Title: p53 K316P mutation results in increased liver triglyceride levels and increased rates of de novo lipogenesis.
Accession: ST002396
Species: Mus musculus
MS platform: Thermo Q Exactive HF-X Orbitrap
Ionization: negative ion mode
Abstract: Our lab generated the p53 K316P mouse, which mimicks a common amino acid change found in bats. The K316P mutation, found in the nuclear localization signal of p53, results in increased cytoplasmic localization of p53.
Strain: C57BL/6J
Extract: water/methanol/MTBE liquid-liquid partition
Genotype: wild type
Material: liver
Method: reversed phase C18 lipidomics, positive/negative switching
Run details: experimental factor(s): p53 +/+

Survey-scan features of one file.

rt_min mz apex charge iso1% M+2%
8.52 857.5203 3.8e6 1 52 13
8.52 821.5355 3.5e6 - - -
8.52 762.5060 2.2e6 1 58 -
8.54 824.5468 7.1e7 1 52 15
8.54 764.5251 2.4e7 1 49 12
8.54 1604.0928 3.3e6 1 97 49
8.54 892.5336 2.2e6 1 52 22
8.56 795.5199 6.4e6 1 45 14
8.56 1628.0929 1.9e6 1 117 71
8.59 848.5464 3.8e7 1 55 -
8.59 788.5251 1.3e7 1 50 -
8.61 760.4935 1.2e7 - - -
8.61 916.5333 1.6e6 1 52 -
8.70 771.5193 1.5e7 1 46 13
8.75 874.5618 1.1e8 1 56 17
8.75 814.5410 3.4e7 1 51 14
8.75 810.5092 8.1e6 1 57 12
8.75 1704.1242 4.9e6 1 98 53
8.75 942.5494 3.2e6 1 66 15
8.75 734.4774 2.5e6 1 50 -
8.75 257.0216 1.6e6 - - -
8.77 881.5196 1.1e7 1 53 16
8.79 736.4933 1.7e7 1 40 20
8.79 798.5308 6.9e6 1 49 16
8.79 588.4674 6.0e6 1 44 -
8.79 1590.0549 4.0e6 1 90 44
8.79 1566.0563 1.7e6 1 86 -
8.79 812.5492 1.6e6 1 43 -
8.82 760.4935 6.4e7 1 46 14
8.82 907.5364 1.7e6 1 49 -
8.84 828.4812 3.1e6 1 41 -
8.84 1540.0388 2.9e6 1 100 46
8.86 824.5466 5.0e7 1 53 15
8.86 764.5251 1.8e7 1 47 12
8.86 745.5516 4.4e6 1 43 12
8.86 685.5298 3.3e6 1 38 -
8.86 892.5325 1.7e6 1 61 -
8.86 1604.0908 1.7e6 1 112 -
8.88 848.5466 1.4e7 1 53 -
8.91 821.5353 2.8e6 1 49 -
8.93 900.5777 3.1e6 1 54 -
8.93 797.5361 2.1e6 - - -
8.95 774.5305 1.7e7 1 44 18
8.95 714.5093 7.0e6 1 44 -
8.95 854.4967 2.3e6 1 55 -
8.95 719.4664 1.8e6 1 57 -
8.95 629.5156 1.4e6 - - -
8.97 786.5094 7.7e7 1 50 15
8.97 806.4991 1.5e7 1 58 -
8.97 836.5463 7.0e6 1 62 19
9.00 1592.0712 6.5e6 1 98 48
9.00 918.5490 2.6e6 1 64 -
9.02 850.5619 2.1e8 1 52 16
9.02 857.5199 1.4e8 1 51 14
9.02 790.5407 6.7e7 1 49 13
9.02 1606.1068 1.2e7 1 86 -
9.02 1656.1244 1.1e7 1 95 52
9.02 1663.0831 6.0e6 1 98 59
9.02 1613.0630 3.4e6 1 89 -
9.02 862.5616 2.8e6 1 58 -
9.04 800.5462 9.3e7 1 48 14
9.04 740.5249 3.4e7 1 45 11
9.04 1542.0554 4.1e6 1 77 -
9.04 1556.0919 3.0e6 1 93 55
9.04 1689.0968 2.2e6 1 79 -
9.04 832.5153 1.8e6 - - -
9.06 883.5354 8.0e7 1 51 14
9.06 1630.1073 3.2e6 1 91 -
9.06 1640.0844 1.8e6 - - -
9.09 824.5463 6.6e7 1 47 -
9.09 736.4935 5.5e7 1 46 12
9.09 764.5248 2.2e7 1 47 -
9.09 1492.0389 3.6e6 1 89 -
9.09 1580.0922 3.4e6 1 97 -
9.09 1516.0380 2.7e6 1 104 -
9.09 868.5323 1.4e6 - - -
9.11 760.4935 1.6e7 1 59 -
9.15 812.5241 4.4e6 1 58 -
9.15 769.5037 4.2e6 1 48 -
9.15 1582.1055 4.2e6 1 113 59
9.15 823.5512 3.9e6 - - -
9.15 1632.1224 2.5e6 1 109 68
9.17 826.5621 2.6e8 1 50 15
9.17 833.5201 5.2e7 1 46 13
9.17 1608.1220 1.7e7 1 104 52
9.17 1615.0805 3.5e6 1 89 -
9.17 894.5486 3.4e6 1 48 -
9.20 766.5406 8.9e7 1 45 13
9.20 748.4932 1.0e7 1 41 12
9.20 1676.1114 1.9e6 1 101 50
9.20 1641.0940 1.7e6 1 92 -
9.20 1564.0574 1.4e6 1 85 -
9.22 859.5354 3.0e7 1 46 13
9.22 1544.0700 7.9e6 1 89 49
9.22 695.4667 2.1e6 1 48 -
9.24 762.5091 1.0e8 1 48 -
9.24 782.4991 1.6e7 1 44 14
9.24 812.5483 9.3e6 1 49 15
9.24 733.5508 4.4e6 1 42 -
9.24 752.5244 4.0e6 1 38 -
9.24 673.5298 3.6e6 1 32 -
9.24 789.5272 2.3e6 - - -
9.24 1518.0530 2.3e6 - - -
9.24 1494.0504 1.5e6 1 71 55
9.24 1526.0246 1.4e6 - - -
9.26 712.4934 2.2e7 1 47 13
9.26 774.5078 6.1e6 1 52 16
9.26 830.4977 3.2e6 1 63 -
9.29 838.5620 6.0e6 1 57 22
9.29 808.5145 3.8e6 1 43 -
9.29 778.5403 2.1e6 1 56 -
9.31 745.5040 6.9e7 1 45 11
9.31 736.4937 3.5e7 1 43 -
9.31 804.4815 1.9e6 - - -
9.33 773.5353 7.5e6 - - -
9.33 815.5328 4.0e6 - - -
9.33 1519.0580 2.5e6 - - -
9.35 800.5464 7.8e7 1 49 12
9.35 740.5245 3.0e7 1 43 10
9.35 1551.0662 2.3e6 - - -
9.35 1542.0583 1.5e6 1 145 -
9.37 1606.1074 1.5e7 1 115 60
9.37 918.5491 4.3e6 - - -
9.40 1544.0712 1.2e7 1 86 -
9.40 788.5494 7.0e6 1 58 -
9.40 850.1129 5.5e6 1 51 -
9.40 1632.1217 4.6e6 1 83 48
9.40 850.9865 2.8e6 - - -
9.40 1724.1118 2.7e6 1 109 68
9.40 1547.0817 2.1e6 - - -
9.40 792.4948 1.5e6 - - -
9.40 719.4667 1.5e6 - - -
9.42 850.5621 9.8e8 1 53 16
9.42 790.5408 3.1e8 1 51 15
9.42 1656.1244 1.6e8 1 103 59
9.42 1596.1081 4.6e6 - - -
9.42 728.5246 3.4e6 - - -
9.42 218.7250 3.1e6 - - -
9.42 1594.0994 2.9e6 - - -
9.44 1682.1389 3.5e7 1 103 57
9.44 851.0332 2.9e6 - - -
9.44 840.5325 2.6e6 1 64 50
9.44 919.5522 2.1e6 - - -
9.46 876.5774 1.4e8 1 57 18
9.46 816.5559 4.5e7 1 54 15
9.46 1518.0561 2.0e6 - - -
9.46 867.5514 1.9e6 - - -
9.46 1620.1157 1.9e6 - - -
9.48 738.5092 1.7e8 1 47 -
9.48 712.4934 7.3e7 1 44 12
9.48 771.5193 3.8e7 1 56 -
9.48 871.5345 1.7e7 1 49 16
9.48 724.4936 1.4e7 1 42 -
9.48 799.5506 8.4e6 - - -
9.48 770.5138 4.3e6 - - -
9.48 602.4834 3.6e6 - - -
9.48 737.4985 3.3e6 - - -
9.48 1708.1530 3.1e6 1 110 54
9.48 806.4984 2.5e6 - - -
9.48 778.5382 1.6e6 - - -
9.50 750.5090 5.1e7 1 47 11
9.50 745.5044 1.5e7 - - -
9.50 265.1480 1.5e7 1 13 -
9.50 814.5647 6.2e6 1 41 -
9.50 808.5131 5.8e6 1 55 20
9.50 869.5569 5.3e6 1 51 -
9.50 293.1795 5.3e6 - - -
9.50 885.5509 4.7e6 1 60 -
9.50 744.4984 3.6e6 - - -
9.50 353.2003 3.6e6 - - -
9.50 797.5345 2.8e6 - - -
9.50 325.1846 2.7e6 - - -
9.50 754.5412 2.6e6 1 40 -
9.50 786.5097 2.5e6 - - -
9.50 397.2267 2.2e6 - - -
9.50 824.5496 1.9e6 - - -
9.50 505.3514 1.8e6 - - -
9.50 337.2056 1.6e6 - - -
9.50 883.5366 1.6e6 - - -
9.50 1556.0692 1.5e6 - - -
9.52 740.5480 2.4e8 1 42 10
9.52 902.5932 8.3e6 1 58 20
9.52 309.1745 3.9e6 - - -
9.52 733.5033 3.4e6 - - -
9.52 339.2001 1.9e6 - - -
9.52 834.5296 1.6e6 - - -
9.55 776.5226 4.5e6 - - -
9.57 1568.0708 1.4e7 1 106 -
9.57 1595.0917 4.8e6 - - -
9.57 753.5449 1.8e6 - - -
9.59 909.5515 2.6e7 1 56 17
9.59 830.4971 8.7e6 1 52 -
9.59 1549.0069 4.4e6 - - -
9.61 762.5094 1.2e9 1 46 13
9.61 1526.0241 9.8e7 1 101 50
9.61 762.1221 6.2e6 1 45 -
9.61 762.8774 4.9e6 - - -
9.61 452.2787 2.7e6 - - -
9.63 1552.0388 2.1e7 1 101 54
9.63 327.2331 5.1e6 - - -
